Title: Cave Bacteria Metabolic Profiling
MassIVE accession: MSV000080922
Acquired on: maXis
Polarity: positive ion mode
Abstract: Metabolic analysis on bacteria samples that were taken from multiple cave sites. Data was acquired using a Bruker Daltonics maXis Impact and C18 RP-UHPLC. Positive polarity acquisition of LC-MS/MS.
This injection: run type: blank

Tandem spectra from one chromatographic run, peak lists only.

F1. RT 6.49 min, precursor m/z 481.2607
481.261   100 / 172.096   15 / 254.100   9 / 479.250   7 / 142.948   7 / 219.106   6 / 225.185   6 / 289.133   6 / 396.347   6 / 247.875   6 / 297.165   6 / 169.137   6 / 301.146   6 / 397.281   6 / 291.870   6 / 309.143   6 / 229.035   6 / 269.124   6

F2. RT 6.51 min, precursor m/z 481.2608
481.262   100 / 172.095   19 / 343.220   12 / 290.080   11 / 186.116   10 / 170.087   8 / 434.220   8 / 227.248   8 / 273.140   8 / 109.101   7 / 296.367   7 / 163.022   7 / 155.064   7 / 283.131   7 / 410.270   7 / 169.150   7 / 158.080   7 / 184.887   7

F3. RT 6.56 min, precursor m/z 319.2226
278.021   100 / 290.020   98 / 308.032   63 / 260.013   51 / 227.984   43 / 215.035   27 / 319.226   22 / 215.984   22 / 245.996   21 / 186.007   18 / 260.998   17 / 248.014   16 / 183.016   16 / 216.012   14 / 168.094   14 / 133.104   12 / 242.268   12 / 263.021   12

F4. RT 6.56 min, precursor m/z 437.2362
437.234   100 / 268.824   12 / 202.930   12 / 133.972   11 / 350.069   10 / 252.946   10 / 229.086   9 / 193.135   9 / 215.178   9 / 220.928   9 / 419.339   9 / 185.894   9 / 202.873   9 / 243.048   9 / 186.839   9 / 279.135   9 / 311.149   9 / 199.103   8

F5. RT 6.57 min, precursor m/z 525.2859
525.285   100 / 301.142   24 / 184.889   20 / 249.110   14 / 302.143   12 / 112.040   11 / 319.294   10 / 158.079   10 / 173.100   10 / 346.800   10 / 150.026   9 / 523.281   9 / 251.159   9 / 439.855   9 / 296.151   9 / 510.784   9 / 140.071   8 / 186.062   8

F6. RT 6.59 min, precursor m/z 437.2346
437.235   100 / 137.103   9 / 235.917   9 / 185.012   9 / 301.140   8 / 185.031   8 / 348.961   7 / 197.136   7 / 184.887   7 / 376.128   7 / 390.830   6 / 150.111   6 / 435.248   6 / 112.076   6 / 261.103   6 / 220.099   6 / 408.099   6 / 83.992   6

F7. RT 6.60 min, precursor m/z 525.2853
525.288   100 / 301.142   37 / 249.106   17 / 302.139   11 / 323.159   8 / 283.261   8 / 109.099   7 / 333.238   7 / 350.936   7 / 313.175   7 / 523.263   7 / 184.880   6 / 431.082   6 / 120.083   6 / 291.222   6 / 301.190   6 / 353.865   6 / 381.335   6

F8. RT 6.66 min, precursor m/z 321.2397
260.011   100 / 308.031   100 / 278.022   80 / 290.020   77 / 245.994   45 / 227.982   42 / 215.034   26 / 248.014   20 / 321.239   19 / 186.006   18 / 216.017   17 / 261.005   15 / 215.985   14 / 185.026   14 / 251.118   14 / 201.020   13 / 229.999   13 / 163.078   12

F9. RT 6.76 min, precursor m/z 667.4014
667.403   100 / 283.265   20 / 551.493   19 / 125.100   18 / 622.016   18 / 173.100   16 / 365.138   16 / 271.146   15 / 293.213   15 / 460.904   15 / 464.551   15 / 240.079   14 / 598.004   14 / 402.237   14 / 314.196   14 / 381.296   14 / 184.889   13 / 327.231   13

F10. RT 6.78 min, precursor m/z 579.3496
579.351   100 / 227.233   7 / 443.184   6 / 252.882   6 / 54.026   6 / 493.254   6 / 123.118   6 / 296.206   6 / 214.086   6 / 244.849   6 / 137.129   5 / 289.099   5 / 167.991   5 / 369.794   5 / 411.104   5 / 576.391   5 / 172.093   5 / 372.256   5

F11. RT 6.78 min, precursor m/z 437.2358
437.236   100 / 390.241   10 / 135.038   8 / 184.888   7 / 121.063   7 / 211.057   7 / 266.888   7 / 201.094   7 / 106.067   7 / 217.080   7 / 252.873   7 / 259.094   7 / 434.871   7 / 210.224   7 / 226.955   7 / 243.082   7 / 379.215   7 / 171.081   6

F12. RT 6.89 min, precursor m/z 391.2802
391.281   100 / 389.304   42 / 389.257   39 / 200.128   21 / 195.095   20 / 199.094   19 / 235.173   19 / 348.196   17 / 347.325   17 / 252.121   16 / 194.100   16 / 205.125   16 / 256.164   16 / 219.212   16 / 303.236   15 / 347.259   15 / 163.121   15 / 196.010   15

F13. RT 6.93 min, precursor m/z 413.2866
413.284   100 / 411.304   17 / 410.491   16 / 213.958   15 / 135.121   12 / 224.935   12 / 175.082   11 / 234.235   11 / 96.097   10 / 155.978   10 / 283.174   10 / 301.143   10 / 149.100   10 / 188.097   10 / 212.075   10 / 182.906   9 / 344.228   9 / 358.111   9

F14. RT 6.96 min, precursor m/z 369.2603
369.260   100 / 184.885   13 / 327.225   13 / 269.042   9 / 267.229   9 / 321.170   9 / 173.131   8 / 216.966   8 / 277.248   8 / 311.303   8 / 258.160   8 / 307.276   8 / 271.843   7 / 187.121   7 / 191.035   7 / 199.170   7 / 171.123   7 / 98.921   7

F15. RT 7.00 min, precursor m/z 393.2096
393.210   100 / 391.271   14 / 184.985   12 / 277.182   11 / 350.188   11 / 186.114   11 / 149.019   10 / 357.306   10 / 304.203   10 / 304.262   10 / 173.133   10 / 189.095   10 / 144.110   10 / 166.136   10 / 228.205   10 / 137.059   10 / 185.049   10 / 161.134   9

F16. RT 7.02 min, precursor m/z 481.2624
481.262   100 / 343.223   11 / 170.964   8 / 170.183   8 / 254.101   8 / 156.112   6 / 153.060   6 / 294.150   6 / 375.142   6 / 254.136   6 / 399.011   6 / 327.256   5 / 162.133   5 / 436.227   5 / 479.241   5 / 131.087   5 / 155.966   5 / 172.097   5

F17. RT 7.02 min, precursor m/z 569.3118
569.310   100 / 158.965   14 / 193.226   10 / 257.021   10 / 226.950   10 / 567.295   9 / 567.375   9 / 226.973   9 / 182.887   8 / 375.311   8 / 172.092   8 / 298.908   8 / 254.094   8 / 252.879   8 / 337.103   8 / 241.062   7 / 202.084   7 / 162.906   7

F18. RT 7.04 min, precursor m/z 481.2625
481.260   100 / 184.894   9 / 425.491   8 / 131.075   7 / 237.202   7 / 162.913   7 / 189.987   7 / 120.990   7 / 257.075   7 / 286.143   7 / 135.005   7 / 183.170   7 / 177.058   7 / 272.243   7 / 467.289   7 / 343.226   7 / 231.188   6 / 186.111   6

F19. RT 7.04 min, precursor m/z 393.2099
393.207   100 / 182.898   17 / 101.058   14 / 98.973   12 / 184.887   10 / 226.955   10 / 196.927   10 / 107.091   10 / 136.051   10 / 249.106   9 / 264.012   9 / 389.248   9 / 145.059   8 / 364.227   8 / 320.140   8 / 172.095   8 / 196.113   8 / 218.744   8

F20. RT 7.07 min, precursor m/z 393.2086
393.211   100 / 184.890   20 / 149.026   13 / 172.098   12 / 296.993   11 / 133.090   11 / 391.172   10 / 139.049   9 / 226.057   9 / 258.966   9 / 254.064   9 / 187.121   9 / 307.175   9 / 158.997   9 / 277.146   9 / 249.185   8 / 109.102   8 / 294.184   8

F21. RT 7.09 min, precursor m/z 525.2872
525.289   100 / 184.887   20 / 252.877   15 / 190.146   10 / 240.084   8 / 431.825   8 / 158.086   8 / 180.147   7 / 523.267   7 / 327.231   7 / 249.113   7 / 356.063   7 / 345.188   7 / 325.949   6 / 343.019   6 / 320.863   6 / 523.578   6 / 249.916   6

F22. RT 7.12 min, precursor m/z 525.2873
525.288   100 / 184.889   37 / 523.274   10 / 423.869   7 / 140.085   7 / 184.983   7 / 159.027   6 / 273.258   6 / 327.231   6 / 249.108   6 / 395.330   6 / 444.465   6 / 252.875   6 / 130.089   6 / 212.087   6 / 226.943   6 / 345.210   5 / 250.879   5

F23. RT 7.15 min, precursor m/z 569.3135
569.311   100 / 567.291   16 / 401.253   13 / 337.176   12 / 185.890   11 / 339.300   11 / 368.831   11 / 431.309   11 / 302.220   11 / 448.161   11 / 158.081   11 / 258.115   11 / 567.521   11 / 313.312   11 / 256.133   10 / 318.179   10 / 113.093   9 / 250.117   9

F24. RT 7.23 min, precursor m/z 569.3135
569.312   100 / 226.946   13 / 284.296   10 / 428.979   9 / 142.922   9 / 328.260   8 / 537.310   8 / 543.261   8 / 296.901   8 / 222.900   8 / 184.888   7 / 290.988   7 / 165.115   7 / 345.269   7 / 360.024   7 / 388.808   7 / 174.092   6 / 186.114   6

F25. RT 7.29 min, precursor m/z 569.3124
569.312   100 / 197.982   11 / 559.170   10 / 184.886   10 / 285.158   10 / 249.166   10 / 502.818   9 / 231.100   9 / 301.142   9 / 162.900   9 / 226.948   8 / 173.097   8 / 180.973   8 / 310.834   8 / 421.009   8 / 435.073   8 / 418.903   8 / 184.976   7

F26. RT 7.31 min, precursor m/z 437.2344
437.234   100 / 184.889   12 / 274.129   7 / 158.083   7 / 313.162   6 / 356.164   6 / 158.964   6 / 271.814   6 / 128.963   6 / 283.027   6 / 295.156   6 / 394.844   6 / 435.205   5 / 329.179   5 / 294.805   5 / 214.243   5 / 311.117   5 / 331.173   5

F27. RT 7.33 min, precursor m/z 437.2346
437.233   100 / 184.887   14 / 212.087   14 / 435.231   13 / 90.974   12 / 257.112   11 / 235.213   11 / 174.993   10 / 146.062   10 / 355.130   10 / 130.080   10 / 158.971   10 / 215.960   10 / 155.009   10 / 226.865   10 / 259.907   10 / 252.882   10 / 276.974   9

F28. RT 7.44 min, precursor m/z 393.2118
393.209   100 / 149.022   31 / 158.997   18 / 189.003   16 / 174.992   14 / 191.015   12 / 245.087   11 / 177.053   11 / 216.919   10 / 130.083   10 / 170.990   9 / 122.973   9 / 178.057   9 / 167.016   9 / 185.007   9 / 184.889   8 / 199.026   8 / 172.094   8

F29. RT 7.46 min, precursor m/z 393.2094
393.208   100 / 170.992   13 / 149.023   11 / 177.010   10 / 114.091   10 / 378.909   10 / 102.947   10 / 148.986   9 / 189.002   9 / 140.985   9 / 234.975   9 / 307.987   9 / 250.171   9 / 218.865   8 / 292.815   8 / 146.998   8 / 202.166   8 / 173.128   8

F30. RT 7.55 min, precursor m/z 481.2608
481.263   100 / 172.097   12 / 225.000   9 / 333.830   8 / 355.921   8 / 301.142   7 / 375.265   7 / 272.184   7 / 160.111   7 / 293.291   7 / 435.783   7 / 258.831   7 / 145.069   6 / 162.994   6 / 256.158   6 / 290.821   6 / 478.958   6 / 419.200   6

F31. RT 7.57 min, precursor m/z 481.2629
481.260   100 / 368.779   9 / 172.101   9 / 194.995   9 / 285.857   9 / 256.744   9 / 235.127   8 / 252.870   8 / 294.935   8 / 242.066   8 / 292.081   8 / 194.080   8 / 270.982   8 / 304.834   8 / 244.836   8 / 331.079   8 / 220.987   8 / 448.241   8

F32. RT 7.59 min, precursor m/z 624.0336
622.029   100 / 540.007   13 / 477.990   8 / 558.016   6 / 624.031   3 / 415.973   3 / 393.970   3

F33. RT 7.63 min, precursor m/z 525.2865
525.288   100 / 500.721   13 / 150.026   10 / 292.897   10 / 204.979   10 / 416.843   10 / 479.145   10 / 173.144   9 / 246.909   9 / 247.903   9 / 220.904   9 / 244.817   9 / 403.666   9 / 315.187   8 / 380.854   8 / 187.075   8 / 483.091   8 / 434.854   8

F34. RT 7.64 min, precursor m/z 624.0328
622.029   100 / 540.007   13 / 477.988   5 / 455.986   5 / 558.013   5 / 393.972   5 / 475.994   4

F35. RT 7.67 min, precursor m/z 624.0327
622.029   100 / 540.004   15 / 477.987   8 / 455.987   4 / 558.016   4 / 393.974   4 / 475.993   3 / 624.035   3 / 331.954   3

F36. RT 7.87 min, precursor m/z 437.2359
437.235   100 / 319.848   11 / 223.904   11 / 162.980   10 / 216.906   10 / 130.085   10 / 265.069   10 / 196.837   10 / 124.086   9 / 347.237   9 / 207.087   9 / 275.972   9 / 330.971   9 / 295.908   9 / 139.993   9 / 156.080   9 / 253.062   9 / 223.878   9

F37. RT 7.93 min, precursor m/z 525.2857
525.288   100 / 331.211   13 / 313.210   12 / 417.359   10 / 459.128   10 / 400.230   10 / 441.120   9 / 128.988   9 / 159.077   9 / 385.351   8 / 310.185   8 / 130.049   8 / 271.061   8 / 445.849   8 / 163.002   8 / 379.362   8 / 487.163   8 / 302.109   7

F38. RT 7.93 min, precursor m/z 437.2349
437.235   100 / 232.922   22 / 320.826   16 / 238.133   13 / 190.127   12 / 355.048   12 / 383.948   11 / 347.848   11 / 322.923   11 / 260.956   11 / 283.834   11 / 329.894   10 / 356.311   10 / 266.119   10 / 220.904   10 / 266.979   10 / 307.185   10 / 327.149   10

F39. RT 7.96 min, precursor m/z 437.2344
437.235   100 / 214.916   16 / 216.950   13 / 339.659   12 / 312.092   12 / 136.086   12 / 181.044   12 / 274.814   11 / 324.848   11 / 292.883   11 / 306.851   11 / 363.294   11 / 212.869   11 / 285.099   11 / 302.852   11 / 346.855   11 / 361.279   11 / 291.069   10

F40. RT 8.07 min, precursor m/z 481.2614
481.261   100 / 214.919   18 / 388.017   12 / 206.927   12 / 230.889   11 / 263.970   11 / 232.932   11 / 441.121   11 / 129.104   11 / 249.857   11 / 210.927   10 / 196.971   10 / 141.067   10 / 406.891   10 / 470.344   10 / 256.097   10 / 432.837   9 / 445.849   9

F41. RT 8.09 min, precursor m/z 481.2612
481.258   100 / 214.919   18 / 232.918   13 / 106.955   12 / 101.068   12 / 233.897   11 / 372.401   11 / 374.899   11 / 230.888   11 / 220.901   11 / 379.129   11 / 192.917   10 / 217.262   10 / 335.874   10 / 202.121   10 / 292.880   10 / 297.007   10 / 297.038   10

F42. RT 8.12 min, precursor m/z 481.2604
481.259   100 / 214.919   13 / 230.889   13 / 459.144   11 / 346.740   11 / 332.002   11 / 441.133   10 / 396.983   10 / 331.039   9 / 156.890   9 / 229.161   9 / 246.864   9 / 172.094   9 / 262.174   9 / 313.235   9 / 117.069   9 / 250.941   9 / 338.195   9

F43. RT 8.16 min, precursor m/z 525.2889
525.285   100 / 214.917   14 / 120.079   13 / 441.119   12 / 471.198   12 / 203.948   12 / 502.230   11 / 48.063   11 / 357.888   11 / 261.929   11 / 459.141   11 / 458.121   11 / 226.811   11 / 320.154   11 / 402.274   11 / 278.166   10 / 188.923   10 / 273.056   10

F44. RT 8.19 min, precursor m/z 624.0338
622.029   100 / 540.005   14 / 558.016   5 / 477.987   5 / 455.986   4 / 351.958   3 / 393.970   3

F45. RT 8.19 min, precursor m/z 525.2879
525.287   100 / 105.033   21 / 110.073   20 / 427.655   18 / 441.124   17 / 454.270   14 / 259.160   14 / 459.127   13 / 459.914   13 / 198.102   13 / 384.865   13 / 468.441   12 / 445.240   12 / 120.065   12 / 183.000   12 / 176.981   12 / 256.120   12 / 469.762   11

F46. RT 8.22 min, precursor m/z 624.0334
622.029   100 / 540.005   13 / 477.988   5 / 558.015   4 / 475.993   4 / 331.953   3

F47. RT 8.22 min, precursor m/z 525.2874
525.287   100 / 129.100   17 / 110.071   14 / 245.094   14 / 497.119   13 / 375.823   13 / 274.165   13 / 136.075   12 / 219.088   11 / 331.238   11 / 427.313   11 / 292.148   11 / 337.658   11 / 446.013   11 / 215.901   10 / 330.887   10 / 164.921   10 / 222.891   10

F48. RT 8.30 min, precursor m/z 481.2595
481.263   100 / 129.098   33 / 120.079   23 / 303.073   23 / 226.117   22 / 230.888   22 / 110.070   17 / 360.824   17 / 366.869   17 / 302.071   17 / 286.980   16 / 441.119   16 / 461.715   16 / 220.900   15 / 376.124   15 / 156.097   15 / 181.061   15 / 190.983   15

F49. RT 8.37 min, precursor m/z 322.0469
308.031   100 / 278.023   87 / 290.022   82 / 260.011   81 / 245.995   58 / 322.047   35 / 215.037   28 / 227.988   26 / 229.998   17 / 233.045   17 / 301.125   16 / 129.100   16 / 248.007   15 / 299.089   15 / 201.020   14 / 260.992   14 / 238.829   13 / 309.046   13

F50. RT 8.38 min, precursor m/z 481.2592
481.260   100 / 172.099   20 / 120.080   16 / 110.070   15 / 156.073   13 / 329.710   11 / 203.101   11 / 168.117   10 / 337.855   10 / 105.036   10 / 459.129   9 / 129.101   9 / 444.813   9 / 337.099   9 / 282.880   9 / 280.162   9 / 235.081   8 / 251.131   8

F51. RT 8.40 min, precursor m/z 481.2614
481.262   100 / 110.069   26 / 331.225   25 / 120.079   19 / 172.095   17 / 255.109   17 / 300.122   17 / 429.918   17 / 269.900   16 / 315.056   15 / 157.003   15 / 206.095   14 / 254.132   14 / 322.223   14 / 270.874   14 / 320.011   14 / 211.141   14 / 340.007   14

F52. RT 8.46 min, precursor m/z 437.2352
437.236   100 / 110.070   17 / 111.073   16 / 129.104   13 / 136.975   12 / 52.021   11 / 294.836   11 / 119.048   11 / 273.172   11 / 332.216   11 / 141.961   11 / 374.164   11 / 354.980   10 / 378.336   10 / 120.083   10 / 150.977   10 / 186.923   10 / 396.335   10

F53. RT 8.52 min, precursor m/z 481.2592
481.263   100 / 248.900   18 / 130.065   12 / 211.138   12 / 332.167   11 / 345.202   11 / 349.871   11 / 393.339   11 / 419.322   11 / 428.275   11 / 203.101   10 / 179.867   10 / 115.984   10 / 354.950   10 / 457.211   10 / 159.092   9 / 341.258   9 / 345.173   9

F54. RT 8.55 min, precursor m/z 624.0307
622.029   100 / 540.005   12 / 477.990   4 / 558.014   4 / 475.993   4

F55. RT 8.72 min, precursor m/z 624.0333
622.029   100 / 540.006   14 / 558.014   5 / 477.990   5 / 393.970   4 / 475.993   3 / 413.976   3

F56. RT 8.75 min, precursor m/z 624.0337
622.029   100 / 540.006   12 / 477.990   6 / 558.014   4 / 393.969   4 / 455.988   3

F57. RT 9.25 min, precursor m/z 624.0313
622.029   100 / 540.004   16 / 477.989   7 / 558.015   5 / 393.972   4 / 455.986   4 / 624.032   3 / 475.993   3 / 413.975   3

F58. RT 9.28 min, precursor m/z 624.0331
622.029   100 / 540.006   15 / 477.988   5 / 558.016   5 / 475.992   4 / 393.970   4 / 455.987   3

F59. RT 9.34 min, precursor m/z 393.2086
393.208   100 / 149.023   14 / 347.181   13 / 327.159   9 / 307.133   9 / 329.179   8 / 309.150   8 / 303.188   6 / 265.992   6 / 183.097   6 / 328.159   6 / 316.080   6 / 202.947   5 / 305.751   5 / 333.390   5 / 173.050   5 / 196.065   5 / 257.084   5

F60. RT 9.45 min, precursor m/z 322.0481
308.031   100 / 290.021   83 / 278.020   62 / 260.011   52 / 322.047   27 / 245.994   24 / 227.986   23 / 291.025   21 / 248.006   18 / 216.969   17 / 183.009   17 / 215.033   14 / 229.999   14 / 320.143   12 / 213.032   12 / 299.104   12 / 138.034   11 / 279.856   11
